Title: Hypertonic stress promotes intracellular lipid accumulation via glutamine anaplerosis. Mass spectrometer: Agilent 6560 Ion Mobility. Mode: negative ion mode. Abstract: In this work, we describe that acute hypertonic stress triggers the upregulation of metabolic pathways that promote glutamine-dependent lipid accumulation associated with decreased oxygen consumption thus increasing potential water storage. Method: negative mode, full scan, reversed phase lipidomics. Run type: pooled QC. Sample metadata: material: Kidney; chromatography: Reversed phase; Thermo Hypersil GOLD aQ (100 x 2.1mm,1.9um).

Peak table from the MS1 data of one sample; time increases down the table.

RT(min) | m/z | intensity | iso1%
21.70 | 263.002 | 1.3e4 | -
21.72 | 154.993 | 7.9e3 | -
21.75 | 199.000 | 8.8e3 | -
21.75 | 1244.920 | 8.6e3 | -
21.77 | 647.034 | 1.4e4 | -
21.77 | 313.238 | 8.5e3 | -
21.78 | 311.169 | 1.4e4 | -
21.78 | 311.003 | 1.2e4 | -
21.82 | 305.020 | 1.2e4 | -
21.83 | 270.996 | 1.0e4 | -
21.83 | 271.018 | 9.3e3 | -
21.87 | 242.991 | 1.5e4 | -
21.88 | 251.002 | 1.1e4 | -
21.90 | 327.002 | 1.3e4 | -
21.92 | 305.005 | 1.3e4 | -
21.92 | 261.000 | 1.1e4 | -
21.97 | 313.006 | 1.5e4 | -
21.97 | 337.008 | 1.4e4 | -
21.98 | 271.005 | 1.1e4 | -
22.00 | 245.001 | 1.4e4 | -
22.00 | 223.001 | 9.6e3 | -
22.00 | 251.010 | 9.5e3 | -
22.02 | 425.014 | 1.2e4 | -
22.03 | 242.991 | 1.5e4 | -
22.03 | 377.009 | 1.4e4 | -
22.03 | 207.005 | 9.9e3 | -
22.03 | 127.040 | 9.1e3 | -
22.05 | 427.015 | 1.4e4 | -
22.05 | 266.988 | 1.2e4 | -
22.05 | 431.228 | 8.2e3 | -
22.10 | 265.009 | 1.0e4 | -
22.12 | 327.002 | 1.3e4 | -
22.12 | 369.034 | 1.2e4 | -
22.15 | 219.003 | 1.1e4 | -
22.17 | 230.996 | 1.3e4 | -
22.17 | 199.000 | 8.3e3 | -
22.18 | 369.004 | 1.8e4 | -
22.18 | 231.004 | 1.2e4 | -
22.18 | 250.994 | 1.2e4 | -
22.18 | 271.001 | 1.1e4 | -
22.18 | 232.985 | 1.0e4 | -
22.20 | 166.994 | 9.2e3 | -
22.22 | 326.998 | 1.4e4 | -
22.22 | 230.988 | 1.4e4 | -
22.22 | 111.045 | 9.7e3 | -
22.23 | 411.012 | 1.4e4 | -
22.23 | 273.009 | 1.3e4 | -
22.23 | 251.010 | 9.9e3 | -
22.25 | 303.003 | 1.4e4 | -
22.25 | 233.004 | 9.8e3 | -
22.26 | 401.009 | 2.0e4 | -
22.26 | 276.996 | 1.8e4 | -
22.26 | 243.004 | 9.3e3 | -
22.28 | 304.996 | 1.4e4 | -
22.28 | 491.019 | 1.4e4 | -
22.28 | 305.020 | 1.1e4 | -
22.28 | 1175.077 | 7.9e3 | -
22.30 | 266.999 | 1.1e4 | -
22.30 | 170.988 | 8.3e3 | -
22.30 | 299.185 | 7.8e3 | -
22.31 | 503.019 | 1.3e4 | -
22.33 | 242.987 | 1.4e4 | -
22.33 | 238.994 | 8.4e3 | -
22.33 | 1177.077 | 8.0e3 | -
22.35 | 336.999 | 1.6e4 | -
22.36 | 222.997 | 8.3e3 | -
22.38 | 409.009 | 1.3e4 | -
22.38 | 229.007 | 9.6e3 | -
22.40 | 242.991 | 1.4e4 | -
22.40 | 260.998 | 1.1e4 | -
22.40 | 202.994 | 8.3e3 | -
22.41 | 285.000 | 1.6e4 | -
22.41 | 266.988 | 1.1e4 | -
22.41 | 162.997 | 8.0e3 | -
22.43 | 757.044 | 1.4e4 | -
22.43 | 295.001 | 1.3e4 | -
22.43 | 279.001 | 1.1e4 | -
22.43 | 271.003 | 1.1e4 | -
22.45 | 264.991 | 1.4e4 | -
22.45 | 311.004 | 9.9e3 | -
22.45 | 207.000 | 8.3e3 | -
22.46 | 329.004 | 1.3e4 | -
22.46 | 997.063 | 1.0e4 | -
22.48 | 283.003 | 1.4e4 | -
22.48 | 305.020 | 1.1e4 | -
22.50 | 369.006 | 1.9e4 | -
22.50 | 299.001 | 1.4e4 | -
22.50 | 267.005 | 1.0e4 | -
22.51 | 401.010 | 1.9e4 | -
22.51 | 263.010 | 1.1e4 | -
22.51 | 253.009 | 7.8e3 | -
22.53 | 265.009 | 1.0e4 | -
22.53 | 222.999 | 1.0e4 | -
22.53 | 299.149 | 8.7e3 | -
22.55 | 336.999 | 1.4e4 | -
22.56 | 245.001 | 1.3e4 | -
22.56 | 381.010 | 1.2e4 | -
22.56 | 297.001 | 1.2e4 | -
22.56 | 267.000 | 1.1e4 | -
22.58 | 305.008 | 1.3e4 | -
22.58 | 263.003 | 1.3e4 | -
22.60 | 187.097 | 7.8e3 | -
22.61 | 271.004 | 9.9e3 | -
22.63 | 327.002 | 1.2e4 | -
22.65 | 311.006 | 8.2e3 | -
22.70 | 804.573 | 1.2e4 | -
22.70 | 254.993 | 1.1e4 | -
22.70 | 257.139 | 9.5e3 | -
22.71 | 185.028 | 1.1e4 | -
22.75 | 313.004 | 8.7e3 | -
22.76 | 215.128 | 8.9e3 | -
22.76 | 250.994 | 8.1e3 | -
22.76 | 357.190 | 7.9e3 | -
22.78 | 229.144 | 1.4e4 | -
22.78 | 329.160 | 1.0e4 | -
22.78 | 159.976 | 9.6e3 | -
22.78 | 243.123 | 8.4e3 | -
22.80 | 870.621 | 1.6e4 | 56
22.80 | 373.186 | 9.5e3 | -
22.80 | 242.991 | 8.7e3 | -
22.81 | 761.516 | 2.1e4 | 29
22.81 | 345.155 | 9.0e3 | -
22.83 | 842.590 | 2.4e4 | 50
22.83 | 786.528 | 2.1e4 | 54
22.83 | 840.574 | 9.0e3 | -
22.85 | 814.559 | 1.8e4 | 46
22.85 | 802.560 | 1.8e4 | 45
22.85 | 774.551 | 1.0e4 | 60
22.85 | 245.103 | 7.7e3 | -
22.86 | 317.160 | 9.2e3 | -
22.86 | 273.097 | 8.6e3 | -
22.88 | 259.118 | 1.6e4 | -
22.91 | 215.092 | 1.4e4 | -
22.91 | 100.933 | 1.0e4 | -
22.91 | 230.988 | 8.1e3 | -
22.91 | 315.144 | 8.0e3 | -
22.93 | 145.050 | 1.5e4 | -
22.95 | 274.995 | 8.1e3 | -
23.01 | 231.087 | 2.3e4 | 21
23.01 | 506.332 | 1.2e4 | -
23.14 | 146.965 | 1.1e4 | -
23.34 | 304.913 | 8.2e3 | -
23.41 | 136.983 | 1.4e4 | -
23.46 | 184.950 | 1.1e4 | -
23.59 | 206.972 | 1.6e4 | -
27.39 | 180.988 | 1.4e4 | -
27.41 | 244.986 | 9.6e3 | -
27.67 | 276.994 | 1.1e4 | -
27.86 | 201.113 | 1.0e4 | 16
27.87 | 421.186 | 2.3e4 | 27
27.91 | 204.990 | 1.3e4 | 8
27.91 | 244.998 | 1.0e4 | -
27.92 | 276.995 | 9.1e3 | -
28.04 | 355.014 | 1.2e4 | -
28.04 | 323.011 | 1.1e4 | -
28.04 | 245.001 | 7.7e3 | -
28.07 | 236.996 | 9.2e3 | -
28.12 | 276.994 | 7.8e3 | -
28.19 | 262.997 | 1.0e4 | -
28.25 | 276.997 | 8.8e3 | -
28.32 | 294.999 | 9.6e3 | -
28.44 | 215.128 | 1.7e4 | -
28.44 | 387.020 | 1.0e4 | -
28.44 | 399.013 | 7.8e3 | -
28.45 | 326.996 | 1.0e4 | -
28.55 | 336.998 | 8.4e3 | -
28.59 | 257.002 | 8.3e3 | -
28.64 | 274.996 | 1.0e4 | -
28.64 | 280.997 | 9.5e3 | -
28.64 | 331.004 | 8.0e3 | -
28.65 | 299.000 | 9.3e3 | -
28.65 | 387.013 | 8.8e3 | -
28.65 | 353.010 | 8.4e3 | -
28.65 | 245.002 | 7.8e3 | -
28.67 | 433.016 | 1.0e4 | -
28.74 | 286.997 | 1.2e4 | -
28.75 | 359.000 | 1.5e4 | -
28.78 | 313.004 | 8.0e3 | -
28.83 | 294.999 | 7.7e3 | -
28.85 | 266.987 | 8.0e3 | -
28.87 | 298.995 | 9.5e3 | -
28.88 | 451.004 | 1.0e4 | -
28.88 | 305.000 | 8.1e3 | -
28.95 | 333.008 | 8.7e3 | -
28.97 | 381.011 | 7.9e3 | -
28.98 | 327.002 | 8.7e3 | -
29.02 | 229.144 | 1.5e4 | -
29.02 | 292.993 | 8.1e3 | -
29.07 | 343.001 | 7.7e3 | -
29.08 | 445.016 | 8.3e3 | -
29.10 | 469.023 | 1.1e4 | -
29.10 | 479.022 | 8.9e3 | -
29.12 | 451.017 | 1.0e4 | -
29.20 | 411.013 | 8.1e3 | -
29.20 | 302.998 | 7.8e3 | -
29.23 | 327.004 | 7.8e3 | -
29.25 | 324.997 | 1.2e4 | -
29.25 | 335.004 | 9.2e3 | -
29.27 | 305.004 | 9.3e3 | -
29.27 | 451.034 | 7.8e3 | -
